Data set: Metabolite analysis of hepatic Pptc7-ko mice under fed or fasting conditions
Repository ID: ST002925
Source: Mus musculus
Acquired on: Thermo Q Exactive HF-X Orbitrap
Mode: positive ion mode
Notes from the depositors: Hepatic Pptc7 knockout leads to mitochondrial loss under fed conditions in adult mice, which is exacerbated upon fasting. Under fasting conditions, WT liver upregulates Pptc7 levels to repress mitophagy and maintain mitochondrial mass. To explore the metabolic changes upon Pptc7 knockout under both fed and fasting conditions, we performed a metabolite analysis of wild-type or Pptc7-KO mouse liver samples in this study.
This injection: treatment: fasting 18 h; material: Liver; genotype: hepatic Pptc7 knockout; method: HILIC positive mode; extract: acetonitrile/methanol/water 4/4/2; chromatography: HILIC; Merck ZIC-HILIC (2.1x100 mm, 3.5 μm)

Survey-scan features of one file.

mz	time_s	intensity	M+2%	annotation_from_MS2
531.3082	35	3.8e6	-
480.2769	35	1.4e7	-
317.1886	35	4.8e6	-
516.2986	35	3.8e6	-
353.1860	36	9.8e6	4	C16H30N2NaO3S+
239.1484	36	8.1e6	-
716.5209	36	5.0e6	14
304.2991	36	4.3e6	-
473.2637	36	4.3e6	-
305.1564	36	4.0e6	-
437.1925	37	3.8e7	5
261.1303	37	1.1e7	-
538.2802	37	3.8e6	-
769.5563	37	3.6e6	-
321.1301	38	6.5e6	-
304.2839	38	4.6e6	-
217.1042	38	1.2e7	-
266.1719	38	6.0e6	-	C13H25NNaO3+
105.0426	40	1.2e7	-
104.9925	40	7.9e6	-
146.0186	40	4.0e6	-
119.0856	40	4.3e6	-
460.2683	40	4.1e6	-
537.2586	43	1.9e7	7
785.5001	45	8.8e6	-
146.1173	45	4.4e6	-	C7H16NO2+
685.4343	49	4.6e6	-
245.1855	49	5.0e6	-	C12H25N2O3+
217.1042	51	2.1e7	-
195.1224	51	1.1e7	-
254.1721	51	7.5e6	-
316.2112	51	1.1e7	-	C16H30NO5+
173.0781	52	4.7e6	-
261.1303	53	1.5e7	2
239.1484	53	1.3e7	1	C10H23O6+
256.1748	53	4.0e6	-	C10H22O6 [M+NH4]+
123.0554	53	9.3e8	-
164.0816	53	1.1e7	-	C8H10N3O+
124.0523	53	7.4e6	-
266.1721	54	9.9e6	-
786.5031	54	6.7e6	-
314.1753	54	4.0e6	-
300.2010	55	4.3e6	5
365.1563	55	5.0e6	-
573.3790	57	2.4e7	8
861.5758	57	9.9e6	-
612.3310	57	7.9e6	9
321.1302	58	2.2e7	2
79.0217	58	4.9e6	-
198.1275	59	5.4e8	1	C14H16N+
91.0546	59	5.5e7	-
132.0807	59	1.2e7	-
181.1008	59	8.5e6	-	C14H13+
106.0653	59	8.1e6	-
860.5726	59	1.7e7	-
226.1797	63	2.1e7	-	C13H24NO2+
244.1903	63	1.6e7	-	C13H26NO3+
298.0962	65	2.9e7	1	5'-methylthioadenosine, C11H15N5O3S [M+H]+
153.0656	65	1.4e7	-	C7H9N2O2+
156.1380	67	5.6e6	-
124.0869	68	5.0e6	-	C6H10N3+
740.5211	68	4.9e6	-	PE 36:4, C41H74NO8P [M+H]+
250.0930	70	5.3e7	-	C10H12N5O3+
104.9925	70	4.4e6	-
203.0886	71	1.6e7	1
144.9819	72	6.5e6	-
316.3204	86	1.1e7	2	C19H42NO2+
111.0555	87	9.0e6	-
288.2891	90	3.6e7	2
288.2528	97	3.6e6	-	Lauryl diethanolamide, C16H33NO3 [M+H]+
663.4526	97	2.2e7	11	Tris(2,4-di-tert-butylphenyl)phosphate, C42H63O4P [M+H]+
243.1825	101	3.6e6	-
182.0843	107	5.8e6	5	C6H16NO3S+
83.0608	110	5.8e6	-	C4H7N2+
124.0869	110	5.2e6	-	C6H10N3+
716.5212	115	3.7e6	-	PE 34:2, C39H74NO8P [M+H]+
134.0811	115	2.0e7	-	C5H12NO3+
192.1591	116	1.5e7	-	Triisopropanolamine, C9H21NO3 [M+H]+
246.1518	119	7.4e6	5
147.0761	120	3.6e6	-
136.0616	121	7.7e7	-	C5H6N5+
476.2999	122	1.3e7	5	C27H42NO6+
798.5064	122	5.5e6	15
137.0649	123	4.2e6	-
243.1825	127	1.9e7	-
485.3576	127	3.7e6	6
931.5519	131	4.1e6	-
114.0663	134	4.2e6	-
330.3358	136	4.6e6	3	C20H44NO2+
102.0665	138	1.1e7	-
316.3204	141	6.2e6	-	C19H42NO2+
302.3047	146	1.7e7	2
268.1036	149	3.3e8	1	C10H14N5O4+
930.5487	149	6.9e6	-
274.2735	156	1.3e8	2
318.2996	162	1.6e7	2
247.2456	169	5.1e6	-
330.3358	173	5.0e6	-	C20H44NO2+
316.3203	176	8.8e6	2	C19H42NO2+
290.2682	177	3.6e6	-	C16H36NO3+
